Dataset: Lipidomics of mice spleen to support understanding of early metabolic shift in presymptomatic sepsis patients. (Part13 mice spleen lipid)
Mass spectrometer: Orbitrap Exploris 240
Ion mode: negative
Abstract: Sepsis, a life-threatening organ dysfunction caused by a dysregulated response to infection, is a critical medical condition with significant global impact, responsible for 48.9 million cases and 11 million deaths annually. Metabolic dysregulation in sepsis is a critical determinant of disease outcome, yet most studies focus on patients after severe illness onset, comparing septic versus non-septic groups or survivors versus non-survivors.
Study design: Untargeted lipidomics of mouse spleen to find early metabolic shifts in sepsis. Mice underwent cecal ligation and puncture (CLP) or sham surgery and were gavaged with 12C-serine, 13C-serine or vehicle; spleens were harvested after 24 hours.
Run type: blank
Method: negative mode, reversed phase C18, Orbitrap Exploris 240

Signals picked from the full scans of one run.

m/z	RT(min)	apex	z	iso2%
582.802	1.44	2.5e4	-	-
784.765	1.44	2.5e4	-	-
334.939	1.44	2.1e4	-	-
250.145	1.45	2.2e4	-	-
328.880	1.46	4.0e4	-	-
588.819	1.46	3.6e4	-	-
680.414	1.46	3.3e4	-	-
514.833	1.46	2.2e4	-	-
238.871	1.47	2.2e4	-	-
391.031	1.49	2.2e4	-	-
722.795	1.51	2.3e4	-	-
320.849	1.53	2.8e4	-	-
247.840	1.53	2.4e4	-	-
306.909	1.53	2.2e4	-	-
522.847	1.53	2.2e4	-	-
716.778	1.54	2.9e4	-	-
654.034	1.54	2.7e4	-	-
279.895	1.54	2.1e4	-	-
635.109	1.55	3.0e4	1	-
438.893	1.55	2.2e4	-	-
698.287	1.56	5.1e4	-	-
671.268	1.56	4.1e4	-	-
246.965	1.56	3.6e4	-	-
346.881	1.56	3.1e4	-	-
638.772	1.56	2.9e4	-	-
712.776	1.56	2.2e4	-	-
514.164	1.57	3.4e4	-	-
238.871	1.57	2.1e4	-	-
248.849	1.59	5.3e4	-	-
352.854	1.59	5.0e4	-	-
241.946	1.59	4.7e4	-	-
203.978	1.59	4.6e4	-	-
279.857	1.59	3.2e4	-	-
635.760	1.59	2.7e4	-	-
495.109	1.59	2.4e4	-	-
293.884	1.59	2.3e4	-	-
250.145	1.59	2.1e4	-	-
359.973	1.60	2.7e4	-	-
505.802	1.61	2.5e4	-	-
700.021	1.63	4.0e4	1	-
622.856	1.63	2.2e4	-	-
702.019	1.64	4.7e4	-	-
334.939	1.64	2.7e4	-	-
718.779	1.65	2.2e4	-	-
608.812	1.66	2.3e4	-	-
218.778	1.69	2.2e4	-	-
271.228	1.69	2.1e4	-	-
687.774	1.73	2.3e4	-	-
637.052	1.74	2.8e4	-	-
514.833	1.74	2.7e4	-	-
212.786	1.74	2.6e4	-	-
309.174	1.75	2.4e4	-	-
513.169	1.76	2.1e4	-	-
473.851	1.78	2.5e4	-	-
503.863	1.78	2.5e4	-	-
297.908	1.78	2.3e4	-	-
722.796	1.78	2.1e4	-	-
258.819	1.78	2.1e4	-	-
284.950	1.82	3.0e4	-	-
310.858	1.83	4.7e4	-	-
650.791	1.86	3.0e4	-	-
227.796	1.86	2.9e4	-	-
638.773	1.86	2.4e4	-	-
637.052	1.89	3.4e4	-	-
550.799	1.89	2.3e4	-	-
279.895	1.89	2.1e4	-	-
451.862	1.90	2.5e4	-	-
578.791	1.91	2.3e4	-	-
456.132	1.91	2.3e4	-	-
384.161	1.92	2.5e4	-	-
718.779	1.92	2.2e4	-	-
208.937	1.94	2.3e4	-	-
300.004	1.95	2.4e4	-	-
211.949	1.96	4.1e4	-	-
522.195	1.96	2.5e4	-	-
514.834	1.98	3.1e4	-	-
462.818	1.98	2.2e4	-	-
695.111	1.99	4.0e4	-	-
239.060	2.00	5.7e4	-	-
683.005	2.00	5.7e4	1	-
695.977	2.00	5.6e4	1	-
720.011	2.00	5.1e4	1	88
668.032	2.00	3.9e4	-	-
719.091	2.00	3.4e4	-	-
784.764	2.00	2.8e4	-	-
658.004	2.00	2.7e4	-	-
304.903	2.00	2.7e4	-	-
234.912	2.00	2.4e4	-	-
394.891	2.01	3.4e4	-	-
362.934	2.01	2.7e4	-	-
701.085	2.01	2.5e4	-	-
684.827	2.01	2.1e4	-	-
223.028	2.02	3.7e4	-	-
201.822	2.02	2.5e4	-	-
454.135	2.05	4.9e4	-	-
690.777	2.05	2.7e4	-	-
315.965	2.05	2.6e4	-	-
330.877	2.05	2.1e4	-	-
280.941	2.06	3.2e4	-	-
410.898	2.06	3.1e4	-	-
587.836	2.06	2.2e4	-	-
520.832	2.07	4.7e4	-	-
219.950	2.07	2.5e4	-	-
297.908	2.08	2.9e4	-	-
244.849	2.08	2.4e4	-	-
774.743	2.08	2.1e4	-	-
450.845	2.09	3.2e4	-	-
327.921	2.09	2.2e4	-	-
391.887	2.10	3.2e4	-	-
637.052	2.10	2.7e4	-	-
784.766	2.10	2.5e4	-	-
319.889	2.11	3.8e4	-	-
275.879	2.11	2.2e4	-	-
203.845	2.13	3.4e4	-	-
505.137	2.13	2.4e4	-	-
709.127	2.13	2.1e4	-	-
344.885	2.17	2.8e4	-	-
513.118	2.17	2.4e4	-	-
220.986	2.17	2.4e4	-	-
307.935	2.17	2.3e4	-	-
458.129	2.18	2.7e4	-	-
445.239	2.18	2.6e4	-	-
650.791	2.19	2.2e4	-	-
505.803	2.19	2.2e4	-	-
460.104	2.21	2.1e4	-	-
622.789	2.23	2.2e4	-	-
240.871	2.23	2.1e4	-	-
495.844	2.24	2.2e4	-	-
210.884	2.25	2.4e4	-	-
523.171	2.27	2.6e4	-	-
690.778	2.27	2.5e4	-	-
440.829	2.28	3.1e4	-	-
774.744	2.31	2.1e4	-	-
328.753	2.32	2.2e4	-	-
716.778	2.34	3.1e4	-	-
300.004	2.34	2.5e4	-	-
718.779	2.34	2.3e4	-	-
618.785	2.34	2.2e4	-	-
522.847	2.35	2.1e4	-	-
755.115	2.36	4.1e4	1	40
774.040	2.36	2.6e4	-	-
625.984	2.37	2.5e4	-	-
250.145	2.37	2.3e4	-	-
272.959	2.37	2.2e4	-	-
311.875	2.39	2.4e4	-	-
617.952	2.39	2.3e4	-	-
615.955	2.40	3.0e4	-	-
201.849	2.40	2.4e4	-	-
505.802	2.40	2.1e4	-	-
201.822	2.41	2.1e4	-	-
291.884	2.43	3.0e4	-	-
384.875	2.47	2.2e4	-	-
424.843	2.48	2.6e4	-	-
309.174	2.48	2.2e4	-	-
551.799	2.49	2.9e4	-	-
635.760	2.49	2.2e4	-	-
528.863	2.49	2.2e4	-	-
650.791	2.49	2.2e4	-	-
362.934	2.50	2.4e4	-	-
836.778	2.53	2.3e4	-	-
696.794	2.53	2.2e4	-	-
501.859	2.54	2.7e4	-	-
379.155	2.54	2.2e4	-	-
644.850	2.56	2.8e4	-	-
638.772	2.58	2.6e4	-	-
607.060	2.60	2.4e4	-	-
505.802	2.61	2.7e4	-	-
307.935	2.62	2.2e4	-	-
336.931	2.66	2.6e4	-	-
535.289	2.67	2.1e4	-	-
280.905	2.68	2.2e4	-	-
258.916	2.70	2.3e4	-	-
550.798	2.71	2.3e4	-	-
384.161	2.71	2.2e4	-	-
371.901	2.73	2.4e4	-	-
690.777	2.74	2.5e4	-	-
548.852	2.74	2.1e4	-	-
528.863	2.75	2.6e4	-	-
247.840	2.75	2.2e4	-	-
273.918	2.78	2.7e4	-	-
650.791	2.81	2.3e4	-	-
381.280	2.82	4.0e4	-	-
308.935	2.83	3.6e4	-	-
482.811	2.83	2.5e4	-	-
420.840	2.83	2.3e4	-	-
203.060	2.83	2.3e4	-	-
208.936	2.84	2.2e4	-	-
275.906	2.85	2.2e4	-	-
324.882	2.87	3.5e4	-	-
505.802	2.87	2.4e4	-	-
326.904	2.89	2.3e4	-	-
250.980	2.91	2.9e4	-	-
298.156	2.91	2.8e4	-	-
223.899	2.91	2.3e4	-	-
622.790	2.91	2.3e4	-	-
451.862	2.91	2.1e4	-	-
769.995	2.92	5.4e4	-	-
755.077	2.92	5.4e4	1	-
219.862	2.92	3.5e4	-	-
381.859	2.92	2.9e4	-	-
